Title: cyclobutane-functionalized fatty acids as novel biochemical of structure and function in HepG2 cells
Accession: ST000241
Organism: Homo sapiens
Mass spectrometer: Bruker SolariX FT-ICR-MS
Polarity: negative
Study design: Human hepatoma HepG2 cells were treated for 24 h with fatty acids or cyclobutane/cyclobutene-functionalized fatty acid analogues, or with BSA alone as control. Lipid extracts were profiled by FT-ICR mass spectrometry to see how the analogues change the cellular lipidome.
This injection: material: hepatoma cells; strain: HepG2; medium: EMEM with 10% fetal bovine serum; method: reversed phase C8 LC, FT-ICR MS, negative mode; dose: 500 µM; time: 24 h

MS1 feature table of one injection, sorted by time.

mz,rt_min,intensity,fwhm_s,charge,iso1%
776.554,26.69,1.1e5,13,-,-
878.565,26.69,1.1e5,9,-,-
1006.766,26.71,1.6e5,26,-,-
637.576,26.71,1.5e5,12,-,-
985.769,26.71,1.3e5,13,1,88
985.710,26.71,1.2e5,11,-,-
752.517,26.72,1.4e5,47,-,-
1008.688,26.74,1.7e5,5,-,-
962.773,26.74,1.5e5,33,-,-
776.497,26.74,1.2e5,23,-,-
807.574,26.74,1.2e5,56,-,-
802.559,26.74,1.0e5,11,-,-
655.538,26.74,9.8e4,7,-,-
319.933,26.75,1.3e5,23,3,66
1182.723,26.75,1.1e5,7,-,-
328.606,26.75,1.1e5,17,3,61
843.608,26.77,1.6e5,13,-,-
704.508,26.77,1.1e5,20,-,-
908.702,26.77,1.1e5,5,-,-
669.058,26.77,9.0e4,5,-,-
1063.779,26.78,1.3e5,27,-,-
973.740,26.80,1.7e5,13,-,-
981.098,26.80,1.4e5,121,-,-
872.658,26.80,1.3e5,6,-,-
747.531,26.80,1.3e5,14,-,-
777.548,26.80,1.2e5,21,-,-
321.277,26.80,1.1e5,30,-,-
949.740,26.80,8.1e4,8,-,-
963.785,26.81,1.6e5,23,1,65
769.567,26.81,1.0e5,4,-,-
388.281,26.81,6.7e4,13,-,-
827.082,26.83,1.8e5,77,-,-
802.520,26.83,1.1e5,7,-,-
965.713,26.83,1.1e5,6,-,-
1000.758,26.84,1.7e5,13,-,-
878.566,26.84,1.1e5,5,-,-
321.612,26.84,8.0e4,20,-,-
840.553,26.87,1.3e5,38,-,-
966.766,26.87,1.2e5,38,-,-
1526.047,26.87,1.2e5,9,-,-
259.192,26.89,9.6e4,74,-,-
267.530,26.89,8.0e4,16,-,-
250.186,26.89,7.4e4,16,-,-
962.716,26.92,1.5e5,12,-,-
796.556,26.93,1.3e5,26,-,-
339.294,26.93,1.0e5,12,-,-
1722.243,26.95,1.6e5,33,-,-
1015.717,26.95,1.5e5,4,-,-
1025.745,26.95,1.3e5,25,-,-
732.528,26.95,1.1e5,11,-,-
669.553,26.96,1.3e5,17,-,-
1689.263,26.96,1.3e5,12,-,-
828.083,26.96,8.3e4,6,-,-
777.510,26.98,1.3e5,11,-,-
1745.233,26.98,1.1e5,13,1,95
776.557,26.98,1.0e5,14,-,-
507.900,26.98,9.0e4,25,-,-
961.712,26.99,1.8e5,7,-,-
230.881,26.99,1.1e5,12,-,-
1429.943,26.99,8.8e4,12,-,-
989.708,27.01,1.8e5,19,-,-
769.512,27.01,1.6e5,24,-,-
1032.778,27.01,1.5e5,31,-,-
494.892,27.01,9.0e4,10,-,-
988.805,27.02,1.6e5,11,-,-
1688.257,27.04,1.5e5,11,-,-
987.677,27.04,1.1e5,13,1,92
989.849,27.04,1.0e5,15,-,-
747.531,27.04,8.4e4,7,-,-
384.788,27.04,7.0e4,10,-,-
493.907,27.05,1.2e5,20,2,78
506.915,27.05,1.1e5,19,2,76
991.716,27.05,1.1e5,8,-,-
987.833,27.05,1.1e5,7,-,-
153.719,27.05,7.6e4,17,-,-
384.272,27.07,1.0e5,19,-,-
888.608,27.08,1.2e5,15,-,-
1196.739,27.10,1.5e5,7,1,75
384.286,27.10,1.5e5,26,-,-
1013.703,27.10,1.3e5,13,-,-
1719.223,27.10,1.2e5,8,1,121
1005.746,27.11,1.6e5,18,-,-
844.509,27.11,8.4e4,7,-,-
197.570,27.11,8.4e4,4,-,-
933.712,27.13,1.5e5,20,-,-
992.836,27.13,1.2e5,8,-,-
1742.277,27.14,1.4e5,8,-,-
267.530,27.17,9.0e4,41,-,-
321.277,27.17,7.5e4,4,-,-
1721.236,27.20,1.7e5,34,-,-
1027.784,27.20,1.6e5,20,-,-
1749.261,27.20,1.3e5,6,-,-
978.775,27.22,1.5e5,33,-,-
1724.260,27.22,1.0e5,21,-,-
495.923,27.22,9.6e4,8,-,-
223.036,27.22,5.7e4,8,-,-
779.533,27.23,6.9e4,8,-,-
991.719,27.25,1.7e5,9,-,-
981.097,27.25,1.4e5,29,-,-
714.492,27.25,1.3e5,13,-,-
